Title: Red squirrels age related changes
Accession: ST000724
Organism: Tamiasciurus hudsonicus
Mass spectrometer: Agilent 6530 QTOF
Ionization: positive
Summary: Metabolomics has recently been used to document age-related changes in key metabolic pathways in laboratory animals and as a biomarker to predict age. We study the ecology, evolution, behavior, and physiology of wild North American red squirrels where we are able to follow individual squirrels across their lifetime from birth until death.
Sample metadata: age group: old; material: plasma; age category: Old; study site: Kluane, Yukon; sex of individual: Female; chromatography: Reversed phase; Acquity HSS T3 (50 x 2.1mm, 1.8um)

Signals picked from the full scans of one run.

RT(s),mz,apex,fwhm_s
43,212.971,3.8e3,2
43,178.117,3.6e3,5
44,80.946,1.6e4,5
44,198.859,3.4e3,4
44,178.996,2.9e3,7
45,61.038,1.5e4,6
45,147.075,1.3e4,13
46,236.997,3.3e3,5
46,215.015,9.2e3,4
48,236.149,7.1e3,8
49,125.985,3.4e3,5
50,160.095,6.9e3,5
50,160.129,4.2e3,4
51,135.004,1.9e4,9
51,286.121,1.3e4,5
51,164.920,5.6e3,13
51,219.024,3.3e3,5
51,181.013,3.2e3,7
52,174.075,1.8e4,4
52,181.011,3.2e3,13
53,162.053,5.0e3,6
53,143.116,3.6e3,4
53,254.125,1.5e4,6
53,142.939,7.7e3,12
54,55.055,1.5e4,6
54,144.102,6.7e3,14
54,155.041,3.0e3,3
55,170.080,3.8e3,4
56,84.045,1.0e4,4
56,189.123,4.9e3,4
56,267.060,5.8e3,7
56,245.077,3.5e3,4
57,289.097,1.2e4,4
58,84.081,1.4e4,5
58,176.097,4.1e3,4
58,113.033,3.9e3,7
58,266.124,3.5e3,6
58,296.131,3.3e3,6
59,175.002,1.8e4,21
59,204.064,1.5e4,7
59,110.013,4.6e3,13
59,184.089,4.5e3,4
59,123.045,3.6e3,5
59,219.021,3.2e3,11
59,172.041,9.3e3,16
59,233.983,7.4e3,12
59,166.061,5.7e3,9
59,319.182,3.9e3,4
60,205.032,1.0e4,12
60,286.099,7.6e3,4
60,56.051,4.4e3,6
60,171.149,4.1e3,4
60,91.039,3.6e3,11
60,102.056,3.3e3,7
60,305.208,6.4e3,4
61,231.099,8.6e3,4
61,116.107,4.8e3,9
62,233.010,8.6e3,4
62,263.198,8.1e3,7
62,291.229,1.6e4,5
63,215.017,5.5e3,6
63,128.107,5.0e3,8
65,156.068,5.6e3,13
66,125.023,6.0e3,6
67,273.085,1.3e4,7
67,296.132,2.9e3,5
68,143.033,3.7e3,14
69,202.109,3.5e3,7
69,143.089,3.0e3,10
71,101.025,3.9e3,5
71,61.042,3.1e3,11
72,427.110,6.4e3,12
72,225.090,3.4e3,9
73,148.098,8.0e3,15
73,152.035,1.3e4,6
74,84.046,7.5e3,6
75,290.136,8.3e3,6
75,566.165,5.4e3,5
75,107.072,4.3e3,7
76,383.141,3.2e3,8
77,114.057,3.3e3,8
78,88.040,9.8e3,8
78,161.098,3.7e3,5
78,197.987,3.1e3,4
78,125.021,6.5e3,5
79,258.117,2.9e3,4
80,204.125,3.5e3,9
80,204.063,1.3e4,9
80,123.045,6.8e3,6
81,450.162,7.2e3,6
81,147.043,4.7e3,6
81,119.049,3.1e3,7
82,229.155,8.6e3,33
82,233.010,4.3e3,5
82,233.112,3.7e3,5
82,188.128,3.2e3,7
83,221.092,6.6e3,11
83,245.076,5.3e3,7
83,113.035,1.2e4,5
84,267.059,5.7e3,6
85,298.084,1.4e4,7
87,127.037,5.9e3,10
87,292.082,4.7e3,12
89,69.070,7.7e3,10
90,408.150,3.8e3,19
92,307.045,1.3e4,14
92,575.127,6.5e3,26
92,176.068,3.0e3,8
94,444.208,4.0e3,8
94,466.189,3.4e3,7
95,158.117,1.2e4,17
95,198.110,5.6e3,9
96,134.107,1.9e4,12
98,278.125,3.0e3,5
102,186.111,3.1e3,13
103,164.074,1.4e4,6
103,105.529,3.8e3,6
103,130.071,6.1e3,7
103,215.029,3.0e3,7
104,194.117,3.0e3,50
104,175.049,9.5e3,12
105,237.087,3.8e3,9
106,296.197,9.2e3,5
107,448.244,3.6e3,6
109,221.092,1.4e4,9
109,293.244,7.7e3,11
110,203.081,8.0e3,9
110,154.063,5.6e3,6
110,205.075,4.9e3,10
110,136.041,4.4e3,4
111,443.130,5.8e3,14
112,552.179,6.7e3,4
113,372.143,4.3e3,4
113,422.106,3.2e3,4
113,292.075,5.1e3,6
113,294.155,3.8e3,11
114,428.262,3.9e3,7
115,211.087,4.0e3,11
115,230.096,3.3e3,12
120,203.054,3.1e3,4
121,262.165,8.9e3,6
123,230.134,3.6e3,6
124,174.112,7.3e3,9
125,186.112,3.4e3,5
127,258.120,3.9e3,6
128,139.038,4.8e3,9
129,169.048,4.7e3,7
131,237.087,3.8e3,9
132,172.977,8.0e3,47
133,144.065,5.8e3,5
134,229.063,3.5e3,9
134,136.074,3.6e3,9
135,289.090,3.8e3,12
135,94.066,3.7e3,8
135,158.153,2.9e3,8
136,182.985,4.3e3,47
136,289.092,4.0e3,7
137,97.969,3.2e3,43
137,322.122,8.5e3,6
137,126.974,3.1e3,36
139,151.096,4.3e3,11
139,141.959,1.8e4,48
139,125.986,1.5e4,45
140,158.003,4.7e3,34
141,188.083,3.0e3,13
143,84.960,5.1e3,46
144,272.136,3.4e3,10
146,127.075,4.7e3,5
150,118.053,4.8e3,9
150,381.091,9.9e3,9
150,174.077,5.4e3,5
153,148.043,4.6e3,8
153,204.006,3.4e3,5
154,103.023,1.2e4,8
154,331.131,5.7e3,7
154,210.015,5.7e3,8
154,107.017,3.9e3,8
154,146.083,1.6e4,9
154,534.166,8.5e3,6
154,100.081,4.3e3,8
154,685.263,3.5e3,6
156,237.052,5.9e3,10
156,298.081,3.3e3,6
156,239.046,8.3e3,9
158,125.953,1.4e4,10
158,157.969,3.5e3,10
164,202.144,6.1e3,5
164,132.101,5.8e3,42
165,202.142,6.1e3,4
165,158.003,4.4e3,27
165,205.076,3.0e3,10
165,205.075,3.4e3,5
167,230.096,7.1e3,9
170,199.106,3.1e3,9
170,118.086,6.3e3,58
171,232.154,1.4e4,10
171,366.125,1.2e4,8
173,227.065,3.2e3,7
173,135.012,6.5e3,7
173,227.068,3.2e3,7
173,121.000,3.1e3,5
174,225.043,1.3e4,6
174,207.033,7.4e3,5
174,242.070,6.2e3,7
174,471.061,4.7e3,3
174,193.016,3.0e3,6
174,132.000,3.5e3,13
177,97.969,3.0e3,58
177,221.092,5.9e3,14
179,207.087,1.1e4,11
179,203.081,7.0e3,24
179,204.080,4.9e3,13
180,222.091,4.4e3,12
182,180.063,5.7e3,10
182,158.082,4.4e3,10
182,182.079,3.4e3,8
183,190.144,9.5e3,9
184,307.667,1.3e4,4
185,188.128,1.8e4,7
185,100.112,1.0e4,7
185,202.143,9.9e3,7
185,155.031,3.2e3,6
189,382.180,2.1e4,6
191,171.063,4.8e3,9
191,182.985,4.9e3,58
193,200.073,3.4e3,7
193,294.110,3.2e3,9
197,158.003,4.4e3,11
199,144.101,4.5e3,7
203,474.260,6.5e3,5
203,461.211,6.0e3,3
203,129.537,4.1e3,8
204,216.067,4.4e3,6
208,141.959,1.8e4,160
209,158.003,4.4e3,20
210,261.103,5.2e3,6
210,142.965,3.1e3,51
212,157.084,1.3e4,6
214,146.117,4.7e3,7
214,126.975,3.5e3,57
215,311.161,7.1e3,4
217,129.055,1.7e4,8
218,101.060,6.3e3,8
218,185.011,3.7e3,7
219,111.044,1.2e4,8
220,195.122,5.5e3,8
220,170.056,3.4e3,6
220,159.091,1.3e4,7
220,130.065,6.0e3,8
220,399.213,3.2e3,4
221,146.061,1.2e4,7
221,147.061,1.0e4,7
221,161.085,7.5e3,7
221,133.079,4.4e3,7
221,132.084,7.6e3,5
221,144.079,5.7e3,6
221,433.164,3.7e3,7
221,431.170,3.3e3,7
221,179.071,3.2e3,7
222,196.097,1.3e4,7
222,432.248,4.5e3,7
222,143.070,4.2e3,9
222,230.083,3.6e3,6
222,145.079,3.2e3,8
222,118.080,4.3e3,3
222,243.054,3.7e3,8
222,131.064,3.5e3,8
223,382.179,6.7e3,5
225,312.131,3.4e3,8
226,199.059,7.2e3,6
230,272.135,3.1e3,6
231,139.073,1.2e4,5
232,197.128,5.2e3,6
233,59.050,3.8e3,6
234,132.101,3.5e3,74
236,188.127,8.8e3,5
237,118.086,4.7e3,100
238,258.121,4.5e3,9
238,240.114,3.8e3,14
242,272.137,3.1e3,7
244,416.255,8.5e3,5
246,309.060,1.0e4,7
250,458.225,3.6e3,8
251,181.083,4.5e3,6
251,214.052,3.1e3,7
252,247.144,1.2e4,5
254,187.094,7.0e3,6
255,202.097,3.4e3,5
256,236.128,1.2e4,5
258,227.089,3.4e3,11
260,367.150,4.5e3,5
260,447.108,4.5e3,5
263,126.976,3.8e3,41
263,220.119,3.2e3,4
264,189.020,7.2e3,5
268,157.084,8.2e3,5
269,146.062,4.7e3,5
270,225.103,8.4e3,5
270,210.045,3.2e3,8
270,223.107,2.9e3,3
273,245.046,7.2e3,6
274,298.098,1.5e4,4
278,183.063,3.2e3,4
279,126.976,3.5e3,18
280,246.170,9.1e3,5
280,227.090,4.0e3,9
280,142.965,3.3e3,90
281,248.118,8.1e3,8
281,532.266,5.0e3,5
282,261.145,1.2e4,7
284,177.046,2.9e3,7
285,169.048,7.2e3,6
285,129.055,4.8e3,5
286,145.085,4.5e3,15
287,166.053,4.2e3,5
289,185.079,1.2e4,15
290,153.053,4.6e3,14
294,226.108,1.4e4,5
294,210.045,3.0e3,10
295,105.034,1.6e4,6
297,261.041,1.2e4,5
297,239.149,9.0e3,6
298,130.159,1.5e4,5
300,366.126,1.3e4,5
301,183.099,5.9e3,10
301,138.054,4.2e3,5
301,110.009,3.4e3,101
303,116.029,3.3e3,101
304,190.051,4.1e3,7
308,172.977,8.9e3,100
308,277.133,4.3e3,5
308,275.139,3.0e3,5
310,295.130,1.3e4,6
312,84.960,1.0e4,155
312,188.094,3.2e3,4
312,197.079,3.1e3,6
314,771.249,3.8e3,6
316,259.086,6.9e3,4
317,126.977,3.5e3,38
328,93.055,1.2e4,6
328,273.078,4.0e3,3
329,206.058,1.5e4,6
329,274.083,4.4e3,5
329,120.054,1.5e4,6
330,138.063,1.7e4,6
330,258.180,1.7e4,5
332,197.088,5.5e3,5
333,182.993,4.1e3,9
338,118.087,3.9e3,408
340,155.073,6.8e3,5
340,115.080,5.2e3,5
340,218.144,4.3e3,4
340,61.012,3.8e3,5
340,69.074,3.2e3,6
340,240.126,6.3e3,5
340,200.133,5.9e3,6
341,287.166,4.4e3,6
343,323.200,3.1e3,4
346,76.042,5.5e3,5
346,227.141,3.5e3,5
346,194.085,1.7e4,6
346,216.066,1.0e4,6
348,126.981,3.6e3,26
353,183.065,6.8e3,4
353,169.086,4.7e3,15
354,514.257,6.8e3,5
355,260.162,9.0e3,5
358,337.213,3.6e3,4
365,396.137,3.3e3,5
367,283.176,1.0e4,4
367,161.067,3.2e3,5
368,300.202,4.7e3,5
368,225.077,3.0e3,5
372,81.035,3.7e3,7
373,155.071,8.4e3,8
384,260.185,3.0e3,6
387,233.093,1.0e4,5
387,203.139,7.7e3,5
387,255.077,4.3e3,5
388,155.071,7.7e3,5
388,113.027,3.9e3,5
389,213.075,7.9e3,5
390,160.134,2.1e4,5
390,114.128,5.8e3,5
390,317.140,3.3e3,5
390,385.127,6.3e3,5
390,380.172,3.9e3,5
390,345.134,3.1e3,5
395,388.220,4.7e3,5
396,233.093,8.4e3,5
396,158.042,3.4e3,4
397,159.000,3.1e3,73
397,273.085,5.9e3,5
400,202.144,1.6e4,5
402,232.155,5.0e3,5
404,274.177,1.7e4,6
404,329.140,7.7e3,5
404,364.176,7.1e3,5
405,369.132,1.0e4,5
405,311.129,3.8e3,5
